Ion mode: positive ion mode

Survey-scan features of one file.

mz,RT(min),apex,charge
624.654,15.20,4.1e1,-
448.382,15.20,4.1e1,-
101.013,15.20,3.9e1,-
178.991,15.20,3.2e1,-
747.561,15.20,3.0e1,-
556.464,15.20,9.1e1,1
456.450,15.20,7.7e1,-
477.421,15.20,5.6e1,-
716.550,15.20,5.1e1,-
539.539,15.20,4.5e1,-
541.440,15.20,3.8e1,-
511.403,15.20,3.8e1,-
621.624,15.20,3.2e1,-
630.475,15.20,3.2e1,-
507.464,15.21,7.2e1,-
491.429,15.21,6.7e1,-
485.396,15.21,6.4e1,-
616.579,15.21,4.6e1,-
623.627,15.21,4.4e1,-
183.971,15.21,4.3e1,-
804.606,15.21,3.8e1,-
434.367,15.21,3.5e1,-
472.383,15.21,3.1e1,-
366.324,15.22,6.7e1,-
631.603,15.22,3.2e1,-
396.333,15.23,6.7e1,-
423.347,15.23,6.4e1,-
672.519,15.23,5.4e1,-
760.589,15.23,5.4e1,-
511.504,15.23,4.7e1,-
443.332,15.23,4.5e1,-
674.648,15.23,3.8e1,-
607.595,15.23,3.5e1,-
476.419,15.24,7.3e1,-
499.403,15.24,4.0e1,-
834.632,15.24,3.2e1,-
115.967,15.25,8.6e1,-
454.436,15.25,8.0e1,-
507.473,15.25,7.4e1,-
600.482,15.25,7.3e1,-
516.457,15.25,7.2e1,-
464.422,15.25,6.9e1,-
313.906,15.25,6.5e1,-
489.400,15.25,6.5e1,-
620.604,15.25,6.1e1,-
531.468,15.25,5.4e1,-
565.545,15.25,5.1e1,-
286.899,15.25,4.2e1,-
560.515,15.25,8.3e1,1
145.958,15.25,7.2e1,-
487.374,15.25,6.0e1,-
497.486,15.25,5.7e1,-
502.430,15.25,5.6e1,-
300.901,15.25,5.2e1,-
547.497,15.25,4.7e1,-
117.962,15.25,3.8e1,-
513.517,15.25,3.7e1,-
111.280,15.25,3.5e1,-
649.656,15.25,3.4e1,-
282.221,15.25,3.4e1,-
100.013,15.26,9.7e1,-
512.423,15.26,6.6e1,-
672.527,15.26,5.3e1,-
571.481,15.26,5.3e1,-
644.495,15.26,4.2e1,-
111.327,15.26,3.5e1,-
585.494,15.26,3.5e1,-
140.958,15.26,3.3e1,-
113.017,15.27,1.1e2,-
532.490,15.27,1.1e2,-
544.479,15.27,8.0e1,-
396.338,15.27,7.7e1,-
470.462,15.27,7.4e1,-
582.587,15.27,6.6e1,-
423.351,15.27,6.3e1,-
790.594,15.27,5.0e1,-
453.418,15.27,5.0e1,-
834.616,15.27,4.3e1,-
676.670,15.27,3.8e1,-
660.491,15.27,3.3e1,-
367.327,15.27,3.0e1,-
540.551,15.28,7.3e1,-
622.626,15.28,6.7e1,-
505.455,15.28,5.6e1,-
411.354,15.28,5.3e1,-
568.471,15.28,3.3e1,-
502.437,15.29,5.8e1,-
159.973,15.29,4.2e1,-
433.354,15.29,3.6e1,-
610.617,15.30,6.3e1,-
494.812,15.30,6.1e1,-
595.602,15.30,4.1e1,-
686.541,15.30,3.6e1,-
433.347,15.30,3.1e1,-
498.505,15.31,8.3e1,-
554.561,15.31,6.4e1,-
445.329,15.31,6.2e1,-
594.291,15.31,5.7e1,-
527.437,15.31,5.4e1,-
599.491,15.31,3.8e1,-
258.897,15.31,3.6e1,-
515.427,15.31,3.2e1,-
654.590,15.31,3.1e1,-
566.564,15.31,1.1e2,1
632.613,15.31,6.3e1,-
101.509,15.31,6.2e1,-
646.629,15.31,5.3e1,-
467.440,15.31,4.4e1,-
673.542,15.31,4.1e1,-
409.361,15.31,3.5e1,-
553.434,15.31,3.3e1,-
272.898,15.31,3.2e1,-
371.101,15.32,7.8e1,-
475.408,15.32,6.4e1,-
559.507,15.32,5.0e1,-
394.344,15.32,4.9e1,-
383.220,15.32,4.9e1,-
489.421,15.32,4.8e1,-
407.338,15.32,3.5e1,-
393.318,15.32,3.4e1,-
597.607,15.32,3.3e1,-
606.593,15.33,8.7e1,-
484.486,15.33,8.1e1,-
580.576,15.33,7.9e1,1
163.993,15.33,5.6e1,-
577.553,15.33,5.1e1,-
286.905,15.33,5.1e1,-
159.970,15.33,5.1e1,-
488.411,15.33,4.8e1,-
659.525,15.33,4.2e1,-
546.500,15.34,1.0e2,-
493.450,15.34,8.3e1,-
702.540,15.34,8.1e1,1
571.466,15.34,7.8e1,-
592.583,15.34,7.3e1,-
662.666,15.34,4.8e1,-
605.591,15.34,4.7e1,-
448.387,15.34,3.7e1,-
291.255,15.34,3.6e1,-
504.452,15.35,9.6e1,-
523.505,15.35,7.7e1,-
616.593,15.35,5.5e1,-
579.569,15.35,5.1e1,-
612.524,15.35,4.8e1,-
619.607,15.35,3.8e1,-
747.560,15.35,3.6e1,-
672.657,15.35,3.1e1,-
568.572,15.36,6.8e1,-
519.466,15.36,6.2e1,-
636.642,15.36,6.1e1,-
421.352,15.36,5.6e1,-
644.610,15.36,5.0e1,-
581.589,15.36,4.5e1,-
419.336,15.36,4.2e1,-
625.647,15.36,3.8e1,-
137.968,15.36,3.4e1,-
568.198,15.36,3.2e1,-
584.489,15.36,9.4e1,-
620.612,15.36,8.2e1,-
145.956,15.36,8.0e1,-
158.965,15.36,7.9e1,-
341.926,15.36,6.4e1,-
624.637,15.36,5.3e1,-
623.622,15.36,4.8e1,-
554.178,15.36,3.8e1,-
645.622,15.36,3.6e1,-
668.620,15.36,3.5e1,-
678.257,15.36,3.1e1,-
453.407,15.37,6.8e1,-
630.595,15.37,6.1e1,-
142.992,15.37,6.1e1,-
650.663,15.37,5.9e1,-
517.440,15.37,5.8e1,-
436.378,15.37,5.5e1,-
547.497,15.37,5.5e1,-
477.422,15.37,5.0e1,-
286.898,15.37,4.8e1,-
455.435,15.37,4.3e1,-
666.695,15.37,3.3e1,-
596.605,15.38,7.5e1,-
464.418,15.38,7.0e1,-
540.452,15.38,6.8e1,-
463.404,15.38,5.3e1,-
621.628,15.38,4.9e1,-
471.473,15.38,4.6e1,-
302.901,15.38,4.3e1,-
282.280,15.38,4.0e1,-
354.934,15.38,3.8e1,-
500.513,15.38,3.6e1,-
530.469,15.39,9.4e1,-
512.521,15.39,9.0e1,1
529.436,15.39,8.1e1,-
479.429,15.39,6.6e1,-
628.497,15.39,6.4e1,-
483.473,15.39,5.8e1,-
380.329,15.39,5.8e1,-
541.443,15.39,5.4e1,-
658.647,15.39,4.9e1,-
633.609,15.39,4.0e1,-
105.959,15.39,3.0e1,-
560.513,15.40,9.9e1,-
396.337,15.40,8.3e1,-
467.429,15.40,6.8e1,-
469.451,15.40,6.3e1,-
648.645,15.40,6.2e1,-
462.406,15.40,4.8e1,-
486.410,15.40,3.4e1,-
546.501,15.41,1.1e2,-
556.466,15.41,1.1e2,-
158.968,15.41,8.6e1,-
608.610,15.41,8.3e1,-
521.487,15.41,7.7e1,-
622.622,15.41,6.9e1,-
790.594,15.41,6.3e1,-
401.290,15.41,6.2e1,-
101.011,15.41,5.9e1,-
553.548,15.41,5.6e1,-
442.429,15.41,5.4e1,-
439.400,15.41,5.1e1,-
357.264,15.41,4.6e1,-
716.557,15.41,4.1e1,-
409.353,15.41,4.0e1,-
453.783,15.41,4.0e1,-
245.878,15.41,3.9e1,-
457.353,15.41,3.8e1,-
647.638,15.41,3.6e1,-
392.322,15.41,3.5e1,-
582.488,15.41,3.4e1,-
528.548,15.41,3.4e1,-
394.346,15.42,5.6e1,-
662.652,15.42,5.0e1,-
463.398,15.42,4.6e1,-
149.028,15.42,4.6e1,-
531.481,15.42,4.4e1,-
156.994,15.42,4.2e1,-
427.390,15.42,3.6e1,-
472.489,15.42,3.6e1,-
542.562,15.42,3.6e1,-
185.989,15.42,3.4e1,-
512.515,15.42,9.5e1,-
154.984,15.42,8.9e1,-
660.647,15.42,5.3e1,-
565.551,15.42,5.0e1,-
289.888,15.42,3.6e1,-
102.508,15.42,3.0e1,-
572.448,15.43,9.7e1,-
495.470,15.43,8.1e1,-
540.442,15.43,7.6e1,-
646.617,15.43,6.1e1,-
491.439,15.43,6.0e1,-
499.406,15.43,5.8e1,-
287.891,15.43,5.1e1,-
461.385,15.43,3.7e1,-
686.644,15.43,3.4e1,-
663.670,15.43,3.2e1,-
170.986,15.43,3.1e1,-
584.483,15.44,8.3e1,-
422.366,15.44,7.2e1,-
391.280,15.44,4.5e1,-
273.170,15.44,3.2e1,-
634.619,15.45,7.7e1,-
537.523,15.45,7.2e1,-
445.324,15.45,7.0e1,-
561.511,15.45,6.7e1,-
567.568,15.45,5.6e1,-
582.596,15.45,5.3e1,-
591.569,15.45,4.4e1,-
688.679,15.45,4.1e1,-
552.549,15.46,1.0e2,-
452.406,15.46,1.0e2,-
632.606,15.46,8.0e1,-
484.492,15.46,7.2e1,-
479.435,15.46,6.3e1,-
408.363,15.46,6.3e1,-
146.983,15.46,5.9e1,-
638.651,15.46,5.6e1,-
603.555,15.46,3.9e1,-
680.685,15.46,3.6e1,-
397.345,15.46,3.5e1,-
351.268,15.46,3.2e1,-
511.391,15.46,3.1e1,-
580.581,15.47,9.1e1,-
618.589,15.47,9.1e1,-
450.401,15.47,6.1e1,-
593.587,15.47,5.8e1,-
453.790,15.47,5.6e1,-
462.403,15.47,5.2e1,-
559.496,15.47,5.2e1,-
660.634,15.47,5.2e1,-
163.995,15.47,5.2e1,-
460.375,15.47,3.8e1,-
700.682,15.47,3.0e1,-
497.487,15.47,7.5e1,-
475.396,15.47,7.1e1,-
598.504,15.47,6.9e1,-
616.463,15.47,6.3e1,-
435.360,15.47,5.8e1,-
286.906,15.47,4.9e1,-
457.348,15.47,4.7e1,-
676.663,15.47,4.2e1,-
688.662,15.47,4.1e1,-
652.661,15.47,3.5e1,-
420.351,15.47,3.1e1,-
616.582,15.48,7.9e1,-
423.349,15.48,7.6e1,-
493.456,15.48,7.1e1,-
519.475,15.48,6.4e1,-
142.994,15.48,5.9e1,-
642.590,15.48,5.5e1,-
426.404,15.48,3.8e1,-
407.337,15.48,3.6e1,-
730.562,15.48,3.3e1,-
688.529,15.48,3.3e1,-
542.445,15.49,1.1e2,-
149.025,15.49,6.2e1,-
517.450,15.49,5.7e1,-
456.460,15.49,5.2e1,-
486.504,15.49,3.9e1,-
371.273,15.49,3.8e1,-
114.017,15.49,3.7e1,-
415.310,15.49,3.6e1,-
438.387,15.50,9.8e1,-
271.276,15.50,9.4e1,-
470.469,15.50,8.8e1,-
553.548,15.50,6.7e1,-
449.376,15.50,6.2e1,-
453.407,15.50,5.8e1,-
442.442,15.50,4.3e1,-
110.521,15.50,4.1e1,-
744.568,15.50,3.9e1,-
426.394,15.50,3.6e1,-
611.643,15.50,3.3e1,-
302.904,15.50,3.2e1,-
658.510,15.51,1.0e2,-
491.431,15.51,7.2e1,-
676.677,15.51,4.5e1,-
678.686,15.51,4.4e1,-
678.250,15.51,3.8e1,-
156.990,15.51,3.7e1,-
760.587,15.51,3.6e1,-
692.698,15.51,3.5e1,-
645.613,15.51,3.4e1,-
154.986,15.52,7.8e1,-
648.635,15.52,7.1e1,-
672.533,15.52,5.4e1,-
461.379,15.52,5.2e1,-
494.814,15.52,5.1e1,-
690.693,15.52,4.4e1,-
644.481,15.52,4.1e1,-
412.381,15.52,3.6e1,-
431.325,15.52,3.5e1,-
272.898,15.52,3.1e1,-
170.990,15.52,3.1e1,-
592.576,15.53,1.0e2,-
445.330,15.53,8.6e1,-
512.407,15.53,8.1e1,-
554.560,15.53,7.5e1,-
577.551,15.53,7.1e1,-
421.350,15.53,5.4e1,-
463.396,15.53,5.3e1,-
433.342,15.53,4.6e1,-
140.962,15.53,4.5e1,-
658.644,15.53,4.4e1,1
434.372,15.53,4.4e1,-
526.531,15.53,9.8e1,-
498.400,15.53,9.2e1,-
584.505,15.53,8.5e1,-
516.453,15.53,7.3e1,-
746.580,15.53,5.9e1,-
515.413,15.53,5.1e1,-
415.300,15.53,4.6e1,-
672.649,15.53,4.0e1,-
354.938,15.53,3.2e1,-
604.578,15.54,1.1e2,-
556.452,15.54,9.1e1,-
557.473,15.54,5.7e1,-
638.662,15.54,5.4e1,-
363.294,15.54,4.3e1,-
511.404,15.54,4.2e1,-
668.603,15.54,4.1e1,-
471.482,15.54,3.4e1,-
282.910,15.54,3.1e1,-
594.598,15.55,1.1e2,-
379.304,15.55,6.6e1,-
243.885,15.55,6.6e1,-
700.554,15.55,4.5e1,-
587.531,15.55,4.1e1,-
649.659,15.55,3.9e1,-
137.964,15.55,3.8e1,-
540.548,15.56,1.0e2,-
504.451,15.56,1.0e2,-
511.504,15.56,9.2e1,-
628.544,15.56,9.1e1,-
512.413,15.56,9.1e1,-
521.482,15.56,8.8e1,-
533.488,15.56,7.8e1,-
154.989,15.56,6.2e1,-
585.487,15.56,6.0e1,-
635.625,15.56,5.4e1,-
286.902,15.56,4.8e1,-
